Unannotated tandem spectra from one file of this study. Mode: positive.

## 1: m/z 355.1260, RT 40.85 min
strong (>30%): 323.0999 279.1107
medium (5-30%): 355.1235 324.1040 311.1128 175.0376 96.0775 296.1026 327.8028 255.1204
weak (<5%): 73.0467 325.1178 305.0629 229.0684 309.0866 282.0896 274.1385 110.0692

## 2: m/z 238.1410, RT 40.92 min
strong (>30%): 179.0694 238.1418 165.0936 55.0564 180.0784 181.0828 193.1113 56.9648
medium (5-30%): 107.0464 192.0620 206.9880 221.0798 149.0947 161.0559 202.8188 195.0959 193.0809 91.0392

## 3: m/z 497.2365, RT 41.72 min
strong (>30%): 303.1946 257.1886 285.1827
medium (5-30%): 239.1779 258.1922 227.1402 304.1977 286.1897 199.1476 109.1017 423.6801 83.0865 438.7126
weak (<5%): 321.2004 88.0384 159.0266 185.1320 229.1590

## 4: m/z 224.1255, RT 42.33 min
strong (>30%): 164.9935 182.0616 206.9699 124.0829 206.8963 121.0984 137.0584 196.0974 123.9784 151.8644 141.0677 56.9349
medium (5-30%): 138.1002 170.9870 147.9184 56.9637 83.9318 207.0977

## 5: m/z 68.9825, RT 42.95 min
strong (>30%): 42.0349
medium (5-30%): 41.0393 41.0015
weak (<5%): 63.8834

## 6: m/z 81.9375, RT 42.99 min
strong (>30%): 41.0385 56.9655 67.0410

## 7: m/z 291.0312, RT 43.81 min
strong (>30%): 245.0251 173.0043
medium (5-30%): 201.0348 199.0188 117.0708
weak (<5%): 246.0278 291.0315 145.1010 174.0066 273.0192 263.0362 176.9986 191.0147

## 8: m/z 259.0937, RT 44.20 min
strong (>30%): 213.0743 259.0904 184.8620
medium (5-30%): 145.0982 173.0176 111.8691 101.1146 184.9393 87.0999 215.1490 241.0687 215.1789 206.0916 241.0289 160.9984 197.1041 135.0658 182.8696

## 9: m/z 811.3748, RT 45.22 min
strong (>30%): 811.3717
medium (5-30%): 793.3600
weak (<5%): 794.3644 251.1485 783.3724 724.3407 566.2698 437.2271 110.0725 561.2254 653.3043 543.2186 766.3554 680.2763 316.1231 765.3658 698.2874 784.3793

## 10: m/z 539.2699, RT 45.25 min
strong (>30%): 539.2693 482.7274 251.1492 166.0603 483.2298 86.0964 110.0712 234.1229
medium (5-30%): 223.1549 132.1012 252.1519 512.2671 530.2623 483.7299 437.2271 459.7209
weak (<5%): 473.7246 521.7501

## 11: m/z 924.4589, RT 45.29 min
strong (>30%): 924.4537 906.4437
medium (5-30%): 907.4468
weak (<5%): 811.3713 896.4573 724.3400 793.3647 878.4412 437.2234 251.1503 159.0912 897.4646 888.4313 794.3655 324.1421 110.0711 915.4320 573.7015

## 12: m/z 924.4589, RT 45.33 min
strong (>30%): 924.4551 906.4434
medium (5-30%): 907.4498
weak (<5%): 811.3706 251.1479 888.4365 896.4667 793.3616 724.3299 706.3318 403.1555 680.2762 898.9824 653.2993 296.1438 748.1118 895.7220 854.7336

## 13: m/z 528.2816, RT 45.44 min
strong (>30%): 86.0966 132.1014
medium (5-30%): 245.1847 251.1489
weak (<5%): 173.1277 44.0500 60.0448 437.2263 87.0999 201.1218 166.0602 110.0707 133.1051 234.1218 406.1900 397.1843 159.0857 439.7277

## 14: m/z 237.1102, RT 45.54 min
strong (>30%): 194.0948
medium (5-30%): 192.0809 81.0697 122.9905 193.0907 119.0869 175.9185 91.0529 124.0050 125.0060 53.9394 191.0666 135.1137
weak (<5%): 192.8538 129.9180 222.0627 207.0636 220.0774

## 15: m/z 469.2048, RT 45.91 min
strong (>30%): 293.1709
medium (5-30%): 469.2020 294.1727
weak (<5%): 409.7714 344.9644 185.0906 410.0479 211.0878 98.9810 293.0428 223.0959 86.0974 405.7803 451.2798 186.0185 136.0469 293.0803 293.1336

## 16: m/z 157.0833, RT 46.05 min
strong (>30%): 96.9389 52.9478 83.9295
medium (5-30%): 56.9642 67.9351 56.9425 94.9421 113.9970 142.0767 124.9885 115.9601 126.9616 142.0568 97.0643 69.0340
weak (<5%): 54.0443 41.0398 58.9599

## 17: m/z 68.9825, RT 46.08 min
strong (>30%): 41.0390 42.0344
medium (5-30%): 68.9795

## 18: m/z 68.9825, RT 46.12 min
strong (>30%): 41.0396 43.0405 42.0350
medium (5-30%): 41.0024

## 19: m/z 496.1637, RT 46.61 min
strong (>30%): 320.1301 496.1613
medium (5-30%): 362.1407 235.0413 321.1340 259.0408 86.0954
weak (<5%): 233.0280 344.1290 142.0227 70.0645 297.1261 193.0286 277.0522 174.0671 175.0185 55.0547 458.7053

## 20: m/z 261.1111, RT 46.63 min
strong (>30%): 120.0793 212.8883 201.0984 123.0837 107.0504 141.9035 170.9298 161.0413 96.9388 53.9387
medium (5-30%): 149.9753 139.0913 214.8860 214.9740 214.8524 229.8180 83.0832 87.0283

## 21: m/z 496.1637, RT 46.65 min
strong (>30%): 320.1291 496.1614
medium (5-30%): 235.0407 321.1347 362.1373
weak (<5%): 112.0747 70.0645 84.0822 415.1342 344.1273 233.0252 332.1308 194.0771 202.0022 85.0266 177.0342 197.0713 351.0508

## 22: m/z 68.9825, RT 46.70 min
strong (>30%): 41.0390 51.0227
medium (5-30%): 51.0441

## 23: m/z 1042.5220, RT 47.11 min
strong (>30%): 1042.5171
medium (5-30%): 953.4677
weak (<5%): 882.4353 634.3146 935.4570 781.3842 1024.5117 954.4703 864.4235 763.3661 579.3090 680.3612 883.4279 606.3171 363.1649 1028.8246 782.3825 662.3322

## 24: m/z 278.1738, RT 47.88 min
strong (>30%): 278.1726
medium (5-30%): 232.1250 57.0319 232.8977 229.0118 261.0554 201.1260 246.0929 162.8340 216.0467 105.0669 112.9498 51.9389 204.0211
weak (<5%): 216.8333 91.0531 137.1132 186.9460

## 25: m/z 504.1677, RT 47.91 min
strong (>30%): 463.1390 433.1287 417.1320 369.1135
medium (5-30%): 399.1220 415.1142 464.1409 434.1304 176.9552 418.1399 387.1143 315.1932 60.0440 267.1688 219.1372 329.1710
weak (<5%): 70.0648 382.1243

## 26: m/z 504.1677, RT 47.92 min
strong (>30%): 433.1287 463.1371 369.1123 417.1343 399.1240
medium (5-30%): 415.1174 434.1334 464.1453 176.9429 359.1282 387.1244 148.0672 381.1117 418.1397 143.0846 137.0342 315.1972 178.1286

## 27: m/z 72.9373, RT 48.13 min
strong (>30%): 72.9369 55.9348
medium (5-30%): 45.0337 44.9973 56.0497
weak (<5%): 43.0174 56.9644

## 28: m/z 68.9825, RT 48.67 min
strong (>30%): 41.0400 54.0333 42.0336

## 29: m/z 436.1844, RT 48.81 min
strong (>30%): 138.0523
medium (5-30%): 321.1180 277.1306 391.1928 60.0805 373.0804
weak (<5%): 99.0770 322.1288 337.9886 118.0866 424.8665 280.8020 404.1560 203.1085 292.1158 269.1613 213.0832 217.1068

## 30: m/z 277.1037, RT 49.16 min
strong (>30%): 277.1046 159.0683 259.1149
medium (5-30%): 123.0620 96.9621 213.0283 140.0118 208.9981 205.8851 200.8933 259.0909 101.0214 169.0656 172.8606 195.1168 165.0328 207.9819 177.0748

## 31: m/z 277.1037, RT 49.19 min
strong (>30%): 277.1011
medium (5-30%): 234.9957 205.1029 198.8942 190.9803 259.0786 203.0105 202.8369 191.0153 159.0829 206.9951 70.0646 209.0109 138.9832 227.8272 203.0687 174.1024 260.0818

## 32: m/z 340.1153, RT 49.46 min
strong (>30%): 340.1134
medium (5-30%): 296.1222 70.0638 115.9558 46.0651 225.1064 195.0250 266.8719
weak (<5%): 242.9280 225.0499 279.1731 160.0953 121.0117 221.0851 107.0877 211.9301 122.0563 280.0934

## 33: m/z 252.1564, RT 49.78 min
strong (>30%): 252.1577
medium (5-30%): 72.9376 93.0711 57.0353 145.9451 224.1703 197.0681 190.9427 163.0740 210.0667 70.0667 95.0487 135.0410 84.9594 107.0147 235.0960 143.8559 116.0620

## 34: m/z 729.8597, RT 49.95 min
strong (>30%): 729.8574
weak (<5%): 143.1175 86.0963 102.0548 84.0808 720.8477 721.3446 147.1120 171.1136 130.0860 129.1001 234.1424

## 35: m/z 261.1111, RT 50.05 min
strong (>30%): 261.1075
medium (5-30%): 130.0662 136.8698 201.1588 199.8666 95.0490 60.0545 228.8310 215.8259 159.1147 159.0824 201.0880 71.0482 171.9062 215.0100 198.8585 175.0184 198.8747

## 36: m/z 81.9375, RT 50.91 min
strong (>30%): 67.0417 80.0570 51.0226 54.0419 49.9448 40.9869
medium (5-30%): 55.0405 80.0870
weak (<5%): 67.0735 80.0985

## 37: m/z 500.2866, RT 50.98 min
strong (>30%): 271.2055 253.1930 289.2159
medium (5-30%): 447.2395 465.2519 141.0166 197.1294 213.1619 429.2266
weak (<5%): 91.0531 171.1158 147.0785 88.0407 307.2234 348.1696 242.0958 448.2465 325.2030

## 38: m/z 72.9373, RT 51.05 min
strong (>30%): 72.9373 55.9344
medium (5-30%): 45.0340 44.9961
weak (<5%): 58.0611 41.0385 44.0498 57.0572 43.0379 55.0554 56.9642 43.9842

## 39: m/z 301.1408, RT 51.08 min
strong (>30%): 301.1381
medium (5-30%): 240.0975 241.0939 248.1727 168.8710 195.8170 163.0422 168.0955 113.0769 163.1357 178.8842 164.8729 95.0860 186.0107 200.9641 201.0485 224.9911 242.8633

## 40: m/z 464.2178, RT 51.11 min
strong (>30%): 464.2169
medium (5-30%): 297.1210
weak (<5%): 343.1281 271.1076 447.2289 391.1861 446.1989 269.1247 404.1991 288.1427 237.0979 285.1217 69.0322 313.1134 386.1858 74.0961 159.0896 298.1255

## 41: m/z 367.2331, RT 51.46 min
strong (>30%): 86.0962
medium (5-30%): 197.1288 225.1228 143.1172
weak (<5%): 69.0700 97.0144 87.0991 236.1115 335.1800 144.1205 195.0195 115.0748 281.9628 162.0089 124.0858 251.1194 125.0929 305.1559

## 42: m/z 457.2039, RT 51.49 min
strong (>30%): 281.1712 457.2042
medium (5-30%): 282.1736 281.2211
weak (<5%): 420.6909 421.1909 70.0651 110.0710 111.0736 365.6778 187.1021 370.1628 263.1255 143.0852 439.1769 281.0850 57.0328 136.0753

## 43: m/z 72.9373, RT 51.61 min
strong (>30%): 72.9376 55.9349
medium (5-30%): 45.0345
weak (<5%): 56.0499 55.0185 41.0388

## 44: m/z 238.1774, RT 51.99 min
strong (>30%): 55.9454 189.9636 84.9609 93.0689 131.9294 206.1172 149.0574 92.0477 85.0660 95.0457 81.0432 110.0948 194.9118 162.0179 78.9842
medium (5-30%): 205.8734 122.9895 238.1756

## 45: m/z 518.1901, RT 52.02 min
strong (>30%): 324.1064
medium (5-30%): 518.1875 325.1120
weak (<5%): 323.0966 265.0975 147.0642 89.0601 315.6794 161.9693

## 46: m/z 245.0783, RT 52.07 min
strong (>30%): 189.8651 126.8767 84.9375 154.8282 145.0984 170.8667 145.0649 164.8729 171.8541 98.0956 182.9306 245.0743 97.1033
medium (5-30%): 199.8647 185.0922 144.8631 168.8662 169.8659

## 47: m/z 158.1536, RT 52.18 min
strong (>30%): 57.0705 46.0297 102.0922 57.9352
medium (5-30%): 158.1527 41.0395 96.9364 98.9612 84.9357 72.9868 53.9479 56.0506
weak (<5%): 128.0594 116.9901 85.9426 88.9949 125.8902 72.9370

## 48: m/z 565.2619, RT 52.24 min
strong (>30%): 389.2292 565.2595
medium (5-30%): 390.2326
weak (<5%): 199.0199 56.0502 110.0706 532.5505 72.0803 431.2432 85.0467 70.0656 434.6501 216.8344 517.7512 150.0603 157.0162 389.1753

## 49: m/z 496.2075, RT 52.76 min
strong (>30%): 303.1334 285.1226 301.1172
medium (5-30%): 304.1355 243.1114 284.1140 302.1240 166.0831
weak (<5%): 168.1003 496.2089 242.1040 255.1124 220.0973 286.1244 215.1152 303.0507 361.1301 297.1250

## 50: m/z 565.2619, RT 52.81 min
strong (>30%): 565.2618 389.2287
medium (5-30%): 390.2318
weak (<5%): 199.0197 113.9640 507.0293 403.1541 232.1283 505.1764 86.0955 527.2610 328.1754 483.1142 111.0050 263.1327 181.0070 513.2017 202.9896

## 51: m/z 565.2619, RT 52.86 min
strong (>30%): 565.2602 389.2283
weak (<5%): 390.2290 403.1518 199.0202 255.1075 375.1344 515.8053 157.0818 480.6871 461.1796 561.2371 346.1482 556.2247 86.0979 357.3416 506.0422 389.0939

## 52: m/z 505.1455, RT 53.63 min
strong (>30%): 423.0898 193.9192 343.1343 113.9631
medium (5-30%): 154.9902 234.9449 424.0924 253.1953 384.1597 344.1371 432.1677 325.1214
weak (<5%): 323.1038 464.1205 72.9372 114.9662 270.1939 391.1393

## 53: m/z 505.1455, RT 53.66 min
strong (>30%): 423.0912 193.9190 343.1344 113.9633
medium (5-30%): 234.9458 424.0922 154.9889 464.1177 344.1355
weak (<5%): 253.1930 325.1219 199.0198 329.2047 384.1593 72.9368 405.0775 435.7609 152.9925

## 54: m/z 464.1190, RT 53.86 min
strong (>30%): 343.1340 423.0910 344.1394
medium (5-30%): 161.9713 391.1383 384.1537 157.1036 325.1253
weak (<5%): 113.9622 69.0727 424.0937 367.7977 93.0688 121.1007 295.1110 235.1607 321.0854 271.0763

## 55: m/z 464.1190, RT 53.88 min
strong (>30%): 343.1351 423.0907
medium (5-30%): 344.1386 161.9710 325.1232 391.1418 424.0955
weak (<5%): 253.1921 184.0876 464.1141 113.9638 323.0998 70.0644 427.8210 183.1143 284.0591 343.0108 407.1993

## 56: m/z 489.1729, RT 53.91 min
strong (>30%): 407.1182 177.9465
medium (5-30%): 136.9216 408.1227
weak (<5%): 448.1381 383.1802 114.0920 454.2027 213.0838 178.0857 255.2080 277.0831 169.0649 354.2022 392.1587 295.0927 121.1006 134.9634

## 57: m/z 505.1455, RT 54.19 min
strong (>30%): 193.9198 423.0903 343.1338 113.9636
medium (5-30%): 234.9467 344.1369 154.9886 424.0948
weak (<5%): 253.1943 464.1144 432.1711 194.9232 384.1661 385.1423 391.1394 183.0969 205.1542 86.0239

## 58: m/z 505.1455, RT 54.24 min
strong (>30%): 423.0907 193.9198 343.1346 113.9635
medium (5-30%): 234.9453 154.9894 424.0901 344.1396 464.1194
weak (<5%): 253.1933 207.1121 384.1621 221.0845 194.9220 72.9375 425.1610 368.2422 60.0434

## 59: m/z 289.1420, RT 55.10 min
strong (>30%): 257.1155 204.0736
medium (5-30%): 257.1418 112.0768 93.0164 184.8757 71.0487 177.0026 174.8734 203.0690 97.9372 113.0404 247.8591 216.8619 244.1415 137.0447 212.9104 261.0921

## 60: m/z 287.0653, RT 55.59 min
strong (>30%): 287.0646 118.9717
medium (5-30%): 185.0959 164.8730 120.9864 45.9790
weak (<5%): 213.0674 89.9686 55.0536 201.0648 56.9643 184.9913 243.0857 270.0115 145.0988 217.9994 272.0186 127.0411

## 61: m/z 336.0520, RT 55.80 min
strong (>30%): 253.0143 251.0356
medium (5-30%): 207.0452 246.0337 209.0249 191.0149 249.0193 233.0249 179.0142 277.0153
weak (<5%): 178.9765 205.0309 202.0434 132.0024 252.0382 274.0486 223.0045 254.0178

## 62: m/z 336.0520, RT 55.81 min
strong (>30%): 253.0144 251.0349
medium (5-30%): 207.0453 209.0253 233.0246 191.0145 246.0328 179.0138 277.0123 202.0435
weak (<5%): 249.0195 178.9789 205.0293 223.0026 231.0087 252.0381 254.0199 174.0118

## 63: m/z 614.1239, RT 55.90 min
strong (>30%): 374.0229
medium (5-30%): 137.0136 259.9986 263.0875 375.0237
weak (<5%): 260.9996 206.0346 234.0165

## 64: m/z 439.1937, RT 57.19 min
strong (>30%): 245.1496 199.0199 217.0302
medium (5-30%): 181.0087 263.1588 205.1569 187.1495
weak (<5%): 223.1600 234.1472 305.1564 86.0944 143.0189 246.1530 420.9845 199.1497 325.1569 184.0749 349.7602

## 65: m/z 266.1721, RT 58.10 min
strong (>30%): 159.8796 123.0804 205.1169 190.9194 178.9025 177.0613 187.1452 122.9879 165.8611 142.9813 155.8772 221.1152
medium (5-30%): 176.8599 119.0862 99.0431 113.8659 122.9710 266.1713

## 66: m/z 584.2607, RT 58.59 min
strong (>30%): 568.2431 285.1224 299.1384
medium (5-30%): 287.1376 282.1108 301.1532 584.2570
weak (<5%): 550.2324 567.2550 297.1220 412.1862 490.2113 456.1906 286.1288 508.2226 300.1464 267.1111 524.2505

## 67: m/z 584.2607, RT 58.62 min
strong (>30%): 568.2432 285.1222 299.1381
medium (5-30%): 287.1378 282.1117 301.1538
weak (<5%): 550.2324 584.2565 456.1895 286.1287 412.1842 567.2562 267.1122 569.2369 297.1219 300.1435 508.2209 524.2534

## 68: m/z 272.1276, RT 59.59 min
strong (>30%): 201.0531 272.1273
medium (5-30%): 135.0434 115.0543 98.0594 171.0423 143.0492 159.0434
weak (<5%): 173.0596 164.8715 168.8661 107.0838 136.0744 137.0820 154.8936 143.0780 96.9366 244.1503

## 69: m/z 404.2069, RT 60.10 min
strong (>30%): 105.0671 121.0617
medium (5-30%): 69.0311 129.0523 147.0614 111.0411
weak (<5%): 85.0258 93.0666 106.0713 91.0375 267.1190 122.0656 99.0406 81.0312 83.0465 119.0442 101.0552 57.0313

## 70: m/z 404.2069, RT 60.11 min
strong (>30%): 105.0669 121.0614
medium (5-30%): 69.0313 129.0510 147.0615
weak (<5%): 111.0406 106.0697 85.0258 93.0667 119.0462 83.0465 267.1188 57.0314 61.0265 91.0367 81.0309 43.0164 99.0412

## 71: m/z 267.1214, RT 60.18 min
strong (>30%): 121.0538 69.0243 93.0594 85.0179
medium (5-30%): 57.0250 83.0393 61.0197 111.0338 43.0101 45.0258 73.0187 71.0393 55.0456 43.0470 81.0227 129.0427 105.0595
weak (<5%): 55.0094

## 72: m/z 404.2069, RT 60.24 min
strong (>30%): 105.0609 121.0554
medium (5-30%): 69.0258 129.0448 147.0551 111.0349
weak (<5%): 267.1122 119.0398 83.0407 106.0641 93.0607 57.0264 81.0254 61.0214 85.0198 122.0587 91.0301 87.0355

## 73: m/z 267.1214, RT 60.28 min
strong (>30%): 121.0563 69.0270 93.0624
medium (5-30%): 61.0221 83.0420 57.0275 85.0207 43.0121 55.0482 87.0365 91.0322 129.0453 147.0568 45.0275 81.0256 111.0359 43.0482 73.0199

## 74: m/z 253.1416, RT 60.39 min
strong (>30%): 235.1164 179.0891 143.0836 225.1612 59.0473 235.1633 84.9565 43.0530 69.0689 165.0310 208.0456
medium (5-30%): 97.0644 82.9954 203.0866 66.0154 211.1149 190.9310 192.0626

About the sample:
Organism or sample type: Homo sapiens
Instrument: 6545 Q-TOF LC/MS
Study: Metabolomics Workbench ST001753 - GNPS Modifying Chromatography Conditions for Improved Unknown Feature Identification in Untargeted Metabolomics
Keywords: GNPS
